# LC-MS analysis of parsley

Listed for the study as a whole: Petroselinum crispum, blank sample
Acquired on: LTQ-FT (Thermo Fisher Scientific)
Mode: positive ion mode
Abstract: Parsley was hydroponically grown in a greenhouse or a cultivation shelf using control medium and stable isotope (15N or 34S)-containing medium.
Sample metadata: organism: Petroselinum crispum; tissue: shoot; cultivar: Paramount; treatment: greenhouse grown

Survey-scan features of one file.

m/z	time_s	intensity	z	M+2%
365.157	2191	8.2e4	1	-
372.259	2191	7.1e4	1	-
581.537	2191	3.5e4	-	-
649.951	2191	2.9e4	-	-
581.565	2192	4.0e4	-	-
526.180	2192	3.7e4	-	-
613.872	2192	2.9e4	-	-
485.259	2194	2.8e4	1	-
476.176	2196	5.3e4	1	-
523.202	2196	5.0e4	1	-
724.302	2196	4.9e4	1	-
487.208	2196	4.1e4	1	-
649.982	2196	3.3e4	-	-
471.244	2198	3.0e4	1	-
581.576	2200	3.2e4	-	-
649.993	2200	2.9e4	-	-
611.145	2202	5.1e4	1	-
804.329	2203	7.8e4	1	14
474.218	2203	3.0e4	-	-
802.276	2205	3.7e4	1	-
581.594	2205	3.6e4	-	-
526.203	2205	3.5e4	-	-
526.250	2207	4.1e4	-	-
707.276	2207	3.4e4	1	-
564.305	2209	8.3e4	1	-
650.007	2209	4.4e4	-	-
418.228	2209	4.0e4	-	-
432.244	2209	3.5e4	1	-
521.260	2209	3.1e4	1	-
541.229	2211	1.0e5	1	-
483.226	2211	6.8e4	1	8
581.585	2211	4.9e4	-	-
526.195	2211	4.7e4	-	-
613.895	2211	3.5e4	-	-
480.440	2211	3.3e4	-	-
690.632	2211	3.1e4	-	-
344.127	2211	3.1e4	1	-
736.673	2211	2.9e4	-	-
463.124	2211	2.8e4	-	-
788.298	2213	4.9e4	1	-
571.237	2213	3.1e4	-	-
526.221	2213	3.0e4	-	-
650.034	2213	3.0e4	-	-
979.309	2215	1.3e5	1	21
650.019	2215	3.2e4	-	-
462.197	2215	2.8e4	-	-
386.144	2217	1.0e5	1	-
491.155	2217	6.4e4	1	-
327.107	2217	5.9e4	1	-
406.164	2217	4.2e4	-	-
365.063	2217	3.9e4	1	-
473.191	2217	3.7e4	2	-
636.241	2217	3.7e4	2	-
344.128	2217	3.4e4	-	-
815.261	2217	3.3e4	1	-
653.208	2217	2.9e4	1	-
502.250	2218	1.0e5	1	-
489.160	2218	8.4e4	-	-
341.180	2218	6.5e4	-	-
581.575	2218	4.7e4	-	-
828.350	2218	3.8e4	1	-
474.190	2220	2.9e4	1	-
486.201	2222	5.8e4	-	-
526.180	2222	4.3e4	-	-
581.565	2224	3.9e4	-	-
386.238	2226	7.2e4	-	-
526.167	2226	2.9e4	-	-
581.551	2226	2.8e4	-	-
379.136	2228	1.1e5	1	8
363.162	2228	4.1e4	-	-
641.153	2230	1.3e5	1	7
504.219	2230	1.1e5	1	-
1281.336	2230	8.3e4	1	24
526.187	2230	4.0e4	-	-
773.214	2230	3.6e4	1	-
641.190	2230	3.1e4	-	-
581.582	2232	4.3e4	-	-
838.385	2234	7.3e4	1	12
859.213	2234	6.2e4	1	-
516.229	2234	3.3e4	-	-
439.217	2234	2.7e4	-	-
727.208	2235	3.0e4	1	-
406.164	2243	4.6e4	-	-
452.213	2243	3.9e4	1	-
649.983	2243	3.5e4	-	-
659.289	2245	4.9e4	1	-
1381.368	2245	3.2e4	1	29
621.333	2247	5.5e4	1	-
1189.325	2249	5.1e4	1	24
581.553	2249	3.0e4	-	-
649.968	2249	2.8e4	-	-
550.213	2251	8.2e4	1	-
533.187	2251	7.5e4	1	-
355.102	2253	6.1e4	1	-
433.170	2255	9.8e4	1	-
757.198	2256	5.0e4	1	-
445.264	2256	4.0e4	1	-
697.162	2260	8.8e4	1	-
444.186	2260	5.0e4	1	-
368.155	2260	3.2e4	-	-
283.154	2260	2.8e4	-	-
542.180	2262	1.2e5	1	-
439.217	2262	4.7e4	1	-
650.012	2262	3.0e4	-	-
548.328	2264	1.0e5	1	-
520.285	2264	9.9e4	1	-
370.207	2264	6.4e4	-	-
503.249	2264	4.7e4	1	-
525.252	2264	4.4e4	-	-
659.820	2264	2.9e4	2	-
183.086	2264	2.9e4	-	-
520.308	2264	2.9e4	-	-
341.217	2266	9.6e4	1	-
327.201	2266	4.9e4	1	-
371.207	2266	3.5e4	-	-
445.207	2266	2.9e4	1	-
343.175	2268	4.4e4	1	-
581.598	2271	2.9e4	-	-
485.223	2271	2.8e4	1	-
601.229	2273	1.1e5	1	10
454.228	2273	3.2e4	-	-
585.255	2273	3.1e4	-	-
526.174	2273	2.9e4	-	-
389.217	2275	9.7e4	1	-
882.397	2275	6.7e4	1	-
527.252	2275	5.7e4	1	-
608.331	2275	4.9e4	1	-
372.231	2275	4.4e4	-	-
265.092	2275	3.8e4	1	-
545.263	2276	5.5e4	1	-
690.615	2276	3.2e4	-	-
801.224	2278	1.1e5	1	-
526.191	2278	4.4e4	-	-
393.210	2278	4.0e4	-	-
940.440	2280	1.0e5	1	17
416.286	2280	8.3e4	1	-
649.994	2280	4.4e4	-	-
521.260	2280	3.9e4	1	-
613.891	2280	3.3e4	-	-
480.437	2280	3.1e4	-	-
954.383	2280	3.0e4	1	-
265.092	2282	1.2e5	1	-
535.202	2282	1.1e5	1	-
667.245	2282	8.8e4	1	-
552.229	2282	7.8e4	1	-
295.102	2282	6.9e4	-	-
673.271	2282	6.7e4	1	-
427.145	2282	5.1e4	-	-
805.313	2282	5.0e4	1	-
403.160	2282	4.8e4	-	-
581.581	2282	4.5e4	-	-
799.287	2282	3.7e4	1	-
613.881	2282	3.6e4	-	-
649.982	2282	3.1e4	-	-
937.356	2282	3.1e4	-	-
736.655	2282	2.9e4	-	-
480.430	2282	2.8e4	-	-
462.197	2284	6.0e4	-	-
420.179	2284	5.6e4	1	-
581.573	2284	5.0e4	-	-
441.116	2284	4.5e4	-	-
483.280	2288	8.1e4	1	-
434.202	2288	3.3e4	-	-
884.413	2289	5.0e4	1	-
526.207	2289	3.8e4	-	-
476.270	2289	3.6e4	1	-
650.017	2289	3.5e4	-	-
876.369	2289	3.2e4	1	-
613.907	2289	3.0e4	-	-
597.276	2289	2.9e4	-	-
716.259	2291	8.3e4	1	-
530.227	2291	5.0e4	-	-
526.200	2291	4.5e4	-	-
650.006	2291	3.8e4	-	-
480.448	2291	3.2e4	-	-
625.177	2291	3.1e4	1	-
1052.271	2293	4.9e4	1	-
581.591	2293	4.7e4	-	-
831.201	2293	4.1e4	1	-
736.669	2293	3.5e4	-	-
462.255	2293	3.4e4	-	-
613.898	2293	3.2e4	-	-
1381.211	2293	2.8e4	-	-
820.342	2295	1.3e5	1	-
697.139	2295	8.3e4	1	-
314.106	2295	6.9e4	1	-
465.233	2295	6.5e4	1	-
333.191	2295	3.5e4	1	-
354.176	2295	3.2e4	-	-
778.331	2295	3.1e4	-	-
874.354	2297	6.2e4	1	-
682.217	2297	3.4e4	1	-
518.245	2297	3.3e4	-	-
447.223	2299	7.4e4	1	-
796.342	2299	5.8e4	1	-
528.192	2299	4.0e4	1	-
425.093	2299	3.1e4	-	-
578.248	2301	5.5e4	1	-
315.180	2301	3.3e4	-	-
309.191	2303	1.2e5	1	-
581.560	2303	4.2e4	-	-
526.175	2303	3.9e4	-	-
613.868	2303	3.0e4	-	-
480.421	2303	2.9e4	-	-
573.276	2303	2.9e4	-	-
627.192	2305	6.0e4	1	-
644.219	2305	3.6e4	1	-
478.192	2307	9.9e4	1	-
339.092	2307	2.7e4	-	-
611.161	2308	4.7e4	1	-
348.202	2308	4.4e4	-	-
454.228	2308	4.1e4	1	-
672.286	2308	3.5e4	1	-
371.206	2310	9.6e4	1	-
510.218	2310	2.7e4	-	-
456.208	2312	4.1e4	1	-
427.123	2312	2.8e4	-	-
526.191	2314	4.8e4	-	-
561.218	2314	3.2e4	-	-
526.250	2314	2.8e4	1	-
358.226	2315	6.4e4	1	-
613.886	2315	3.7e4	-	-
295.157	2317	1.2e5	1	-
581.579	2319	5.2e4	-	-
480.437	2319	3.6e4	-	-
736.658	2319	3.1e4	-	-
552.504	2319	2.9e4	-	-
423.163	2321	1.0e5	1	10
1453.339	2321	8.9e4	1	28
430.265	2321	7.5e4	1	-
727.195	2321	4.7e4	1	-
348.202	2321	4.5e4	1	-
402.226	2321	3.8e4	1	-
407.189	2321	3.7e4	-	-
562.290	2321	3.3e4	-	-
727.116	2321	2.7e4	1	22
649.998	2323	4.4e4	-	-
1381.187	2323	2.9e4	-	-
452.213	2325	1.2e5	-	-
472.175	2325	5.7e4	1	-
690.617	2325	2.9e4	-	-
489.291	2325	2.9e4	-	-
581.562	2327	3.5e4	-	-
649.979	2327	3.4e4	-	-
554.245	2327	3.0e4	1	-
484.275	2330	9.2e4	1	-
309.191	2330	7.7e4	1	-
209.154	2330	3.4e4	-	-
183.086	2330	3.2e4	-	-
404.155	2330	3.0e4	-	-
645.255	2334	7.9e4	1	-
404.228	2334	4.3e4	1	-
549.124	2336	4.5e4	1	-
569.278	2336	4.2e4	1	97
757.219	2336	3.9e4	1	-
547.296	2338	7.5e4	1	-
592.354	2338	7.2e4	1	-
385.243	2338	7.1e4	1	-
581.547	2338	4.0e4	-	-
526.161	2338	3.6e4	-	-
354.101	2339	7.1e4	1	-
382.207	2339	4.7e4	-	-
389.217	2339	3.9e4	-	-
595.166	2341	7.3e4	1	-
372.223	2341	4.4e4	-	-
284.170	2343	5.8e4	1	-
482.260	2345	7.5e4	1	-
350.217	2345	3.8e4	-	-
354.176	2345	3.5e4	-	-
333.191	2347	5.0e4	-	-
496.239	2347	3.0e4	-	-
522.218	2347	2.9e4	-	-
581.588	2349	3.8e4	-	-
526.201	2349	3.5e4	-	-
536.197	2349	2.8e4	-	-
372.205	2351	4.3e4	-	-
638.359	2352	1.3e5	1	6
462.143	2352	1.1e5	1	-
309.136	2352	3.2e4	-	-
365.103	2352	2.8e4	-	-
574.253	2352	2.8e4	-	-
521.259	2354	4.4e4	1	-
582.276	2354	3.5e4	1	-
183.086	2354	3.1e4	-	-
726.412	2356	9.5e4	1	12
453.210	2356	6.7e4	1	-
661.307	2356	5.7e4	1	-
665.374	2356	5.5e4	1	-
536.273	2356	4.8e4	-	-
561.218	2356	3.8e4	1	-
526.179	2356	3.7e4	-	-
483.280	2357	4.7e4	1	-
460.311	2357	3.4e4	1	-
498.154	2359	1.2e5	1	5
371.227	2359	6.7e4	1	-
526.167	2359	3.9e4	-	-
581.550	2359	3.8e4	-	-
649.966	2359	3.3e4	-	-
613.859	2359	2.8e4	-	-
526.249	2363	1.2e5	1	-
480.427	2363	2.8e4	-	-
649.986	2365	3.5e4	-	-
714.188	2365	3.3e4	1	-
622.274	2365	3.1e4	-	-
535.108	2367	9.7e4	1	-
521.202	2367	3.0e4	-	-
556.239	2367	2.9e4	1	-
422.202	2369	4.7e4	1	-
581.579	2369	3.8e4	-	-
526.191	2369	3.8e4	-	-
859.214	2373	8.0e4	1	13
404.228	2373	7.5e4	1	-
562.271	2373	4.0e4	-	-
813.209	2373	3.5e4	1	-
369.191	2373	3.2e4	-	-
790.423	2375	9.4e4	1	-
631.260	2375	5.0e4	1	-
786.412	2375	4.6e4	1	-
581.559	2375	4.3e4	-	-
526.172	2375	3.8e4	-	-
649.977	2375	3.7e4	-	-
613.870	2375	3.1e4	-	-
480.418	2375	2.8e4	-	-
866.438	2377	6.5e4	1	-
648.287	2377	4.8e4	1	-
606.316	2377	4.8e4	1	-
613.249	2377	4.8e4	1	-
519.244	2377	3.2e4	1	-
550.177	2379	1.1e5	1	-
509.223	2379	1.0e5	1	-
681.166	2379	5.8e4	1	-
445.207	2379	4.2e4	1	-
526.177	2379	3.8e4	-	-
183.086	2379	3.3e4	-	-
425.093	2379	3.0e4	-	-
339.092	2381	3.1e4	-	-
501.173	2381	2.8e4	-	-
550.343	2383	1.3e5	1	-
625.176	2383	6.4e4	1	-
615.304	2383	3.6e4	1	-
549.124	2383	3.1e4	1	-
389.217	2383	2.9e4	-	-
479.212	2385	5.1e4	1	-
465.233	2385	3.2e4	1	-
565.119	2385	2.8e4	1	-
581.577	2386	4.9e4	-	-
526.191	2386	4.6e4	-	-
649.996	2386	4.1e4	-	-
667.151	2386	3.5e4	-	-
613.883	2386	3.4e4	-	-
690.619	2386	3.2e4	-	-
480.435	2386	3.0e4	-	-
736.659	2386	2.8e4	-	-
374.213	2386	2.8e4	-	-
379.176	2388	5.5e4	1	-
499.239	2388	3.5e4	-	-
395.150	2390	7.1e4	1	-
581.587	2391	4.9e4	-	-
526.198	2391	4.5e4	-	-
650.007	2391	4.2e4	-	-
478.228	2391	3.5e4	1	-
613.896	2391	3.4e4	-	-
480.443	2391	3.3e4	-	-
451.215	2393	5.1e4	-	-
500.176	2393	4.2e4	1	-
496.239	2395	3.9e4	-	-
446.251	2396	4.6e4	1	-
183.086	2396	2.9e4	-	-
474.291	2398	6.8e4	1	-
714.261	2398	3.9e4	1	-
526.182	2398	3.6e4	-	-
581.598	2398	3.1e4	-	-
526.204	2398	2.7e4	-	-
314.217	2400	1.3e5	1	-
679.223	2400	1.0e5	1	-
591.322	2400	5.5e4	1	-
536.180	2400	4.6e4	1	-
297.191	2400	4.1e4	-	-
480.428	2400	2.8e4	-	-
429.269	2402	6.2e4	1	-
629.278	2402	5.2e4	1	-
636.380	2402	3.5e4	1	-
770.438	2402	2.9e4	1	-
352.160	2404	6.6e4	-	-
459.698	2406	4.2e4	2	-
406.244	2408	1.1e5	1	-
522.218	2408	9.0e4	1	7
441.233	2408	4.7e4	1	-
340.103	2408	2.7e4	-	-
682.386	2410	6.6e4	1	-
565.119	2410	3.4e4	1	-
729.177	2410	3.3e4	1	-
443.298	2410	3.0e4	-	-
183.086	2412	3.4e4	-	-
517.228	2412	3.3e4	1	-
528.265	2412	2.9e4	-	-
465.233	2414	1.1e5	1	-
526.228	2414	5.1e4	1	-
500.170	2416	8.9e4	1	-
631.260	2416	5.1e4	1	-
